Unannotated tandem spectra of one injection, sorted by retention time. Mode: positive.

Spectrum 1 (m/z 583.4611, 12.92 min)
[122.0945, 51]
[203.0623, 72]
[226.0352, 79]
[232.1578, 66]
[288.1446, 67]
[320.2517, 44]
[361.1435, 72]
[421.1949, 45]
[451.3799, 48]
[480.2546, 49]
[509.4175, 92]
[510.4158, 46]
[511.3967, 52]
[580.4305, 77]
[580.5781, 66]
[581.2762, 100]
[581.3171, 48]
[581.3709, 46]
[581.4598, 60]

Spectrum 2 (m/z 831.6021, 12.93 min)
[258.1508, 7]
[259.0938, 6]
[260.1622, 5]
[267.0865, 9]
[277.1084, 19]
[288.1581, 5]
[295.1177, 7]
[306.1796, 4]
[316.1540, 5]
[334.1667, 10]
[391.2826, 6]
[719.4719, 17]
[720.4755, 5]
[768.5313, 5]
[770.5532, 9]
[771.5565, 7]
[773.5284, 5]
[827.7953, 5]
[828.5605, 16]
[829.5832, 27]
[829.7720, 8]
[831.5929, 100]

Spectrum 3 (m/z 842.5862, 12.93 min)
[122.0944, 9]
[254.1548, 5]
[282.1510, 7]
[300.1634, 9]
[318.1724, 17]
[319.1786, 5]
[328.1554, 6]
[346.1656, 21]
[364.1737, 10]
[610.4141, 7]
[670.4286, 9]
[730.4456, 5]
[782.5557, 19]
[783.5533, 5]
[784.5706, 5]
[787.5421, 5]
[839.6033, 8]
[839.6270, 6]
[840.6174, 5]
[840.7370, 6]
[840.8120, 8]
[842.5759, 100]

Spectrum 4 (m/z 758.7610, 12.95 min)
[122.0959, 15]
[146.1191, 12]
[266.9977, 12]
[307.1900, 10]
[325.1002, 11]
[329.1815, 10]
[346.1444, 11]
[356.0755, 14]
[364.1803, 12]
[429.0948, 14]
[478.2074, 10]
[504.1095, 10]
[533.4202, 11]
[538.3382, 20]
[548.3923, 16]
[649.4253, 13]
[650.4622, 29]
[692.7108, 12]
[755.7291, 17]
[756.6328, 10]
[756.7325, 46]
[758.7521, 100]

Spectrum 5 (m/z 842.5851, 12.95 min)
[122.0956, 3]
[272.1661, 5]
[282.1501, 7]
[284.1653, 4]
[300.1603, 10]
[318.1709, 10]
[319.1777, 4]
[328.1559, 7]
[346.1674, 26]
[347.1696, 10]
[364.1762, 11]
[498.2836, 4]
[587.3548, 3]
[670.4326, 5]
[671.4302, 3]
[722.5355, 3]
[730.4512, 8]
[782.5536, 20]
[783.5594, 10]
[784.5594, 4]
[840.6196, 3]
[842.5780, 100]

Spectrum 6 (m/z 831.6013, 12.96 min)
[146.1130, 5]
[231.1026, 6]
[249.1129, 6]
[259.0984, 5]
[277.1096, 17]
[285.0982, 6]
[295.1207, 22]
[296.1189, 5]
[334.1666, 8]
[337.1271, 5]
[596.3807, 4]
[607.3430, 7]
[661.3990, 5]
[719.4728, 6]
[720.4741, 6]
[721.4854, 6]
[770.5505, 4]
[827.8091, 4]
[828.5638, 10]
[828.8182, 6]
[829.5901, 21]
[831.5944, 100]

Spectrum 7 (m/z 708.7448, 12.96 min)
[153.1333, 3]
[214.1065, 3]
[324.1478, 4]
[341.2327, 3]
[345.2208, 3]
[367.2841, 4]
[371.2765, 3]
[376.6917, 3]
[460.3918, 3]
[474.4163, 4]
[636.6317, 4]
[639.6623, 3]
[641.6874, 3]
[704.7078, 6]
[705.4823, 7]
[705.5707, 6]
[705.7089, 11]
[706.5290, 10]
[706.5823, 3]
[706.7224, 42]
[707.2056, 3]
[708.7405, 100]

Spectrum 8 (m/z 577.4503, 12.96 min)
[97.0994, 4]
[163.1129, 6]
[237.1465, 8]
[295.1848, 12]
[296.1902, 4]
[333.2324, 4]
[435.2544, 5]
[444.3715, 4]
[447.2143, 5]
[448.2216, 6]
[460.2145, 4]
[507.2753, 5]
[535.2745, 15]
[535.4048, 7]
[536.2845, 6]
[536.4052, 6]
[574.4093, 7]
[574.4461, 5]
[574.5154, 7]
[575.4183, 14]
[575.4717, 7]
[577.4429, 100]

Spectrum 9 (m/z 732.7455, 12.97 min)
[94.0624, 7]
[131.0869, 9]
[180.0620, 5]
[233.1238, 6]
[251.1412, 6]
[279.1301, 5]
[301.8013, 4]
[313.0993, 6]
[345.1855, 5]
[475.3060, 5]
[559.8649, 4]
[573.4186, 5]
[651.3199, 6]
[728.6209, 6]
[728.7117, 8]
[729.4955, 4]
[729.5549, 6]
[729.7168, 6]
[730.3776, 8]
[730.5338, 9]
[730.7258, 24]
[732.7390, 100]

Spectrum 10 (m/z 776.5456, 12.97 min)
[146.1208, 19]
[175.1482, 24]
[222.0743, 20]
[248.0868, 19]
[255.2422, 17]
[347.2512, 18]
[500.3879, 25]
[514.4070, 58]
[551.2834, 16]
[589.3321, 16]
[645.3942, 19]
[663.4117, 32]
[664.4149, 18]
[773.5262, 27]
[773.5987, 66]
[773.7360, 25]
[773.7741, 33]
[774.4155, 18]
[774.5105, 27]
[774.5920, 79]
[774.7919, 38]
[776.5355, 100]

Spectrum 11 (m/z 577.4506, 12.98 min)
[146.1161, 3]
[156.1005, 8]
[157.1060, 4]
[253.1495, 4]
[280.2008, 3]
[295.1891, 10]
[296.1899, 4]
[448.2220, 3]
[461.2515, 4]
[469.3539, 3]
[470.3632, 3]
[507.2780, 6]
[508.2683, 4]
[535.2685, 10]
[550.2676, 5]
[554.3110, 5]
[574.5343, 5]
[575.0142, 4]
[575.3316, 5]
[575.4291, 13]
[575.5062, 6]
[577.4455, 100]

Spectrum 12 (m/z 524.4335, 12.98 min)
[267.1073, 10]
[311.2862, 7]
[381.9822, 8]
[437.0869, 6]
[482.3549, 6]
[483.3483, 6]
[490.4137, 5]
[521.3978, 7]
[521.4800, 7]
[522.3658, 6]
[522.4483, 8]
[522.5964, 19]
[524.4298, 100]

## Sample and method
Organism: Cyanobacteria
Acquired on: maXis
Study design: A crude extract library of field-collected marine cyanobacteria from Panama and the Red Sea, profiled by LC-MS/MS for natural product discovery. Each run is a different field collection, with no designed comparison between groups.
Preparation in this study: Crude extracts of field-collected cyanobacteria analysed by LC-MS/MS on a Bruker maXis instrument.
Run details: method: maXis LC-MS/MS; material: field-collected marine cyanobacteria crude extract
Project: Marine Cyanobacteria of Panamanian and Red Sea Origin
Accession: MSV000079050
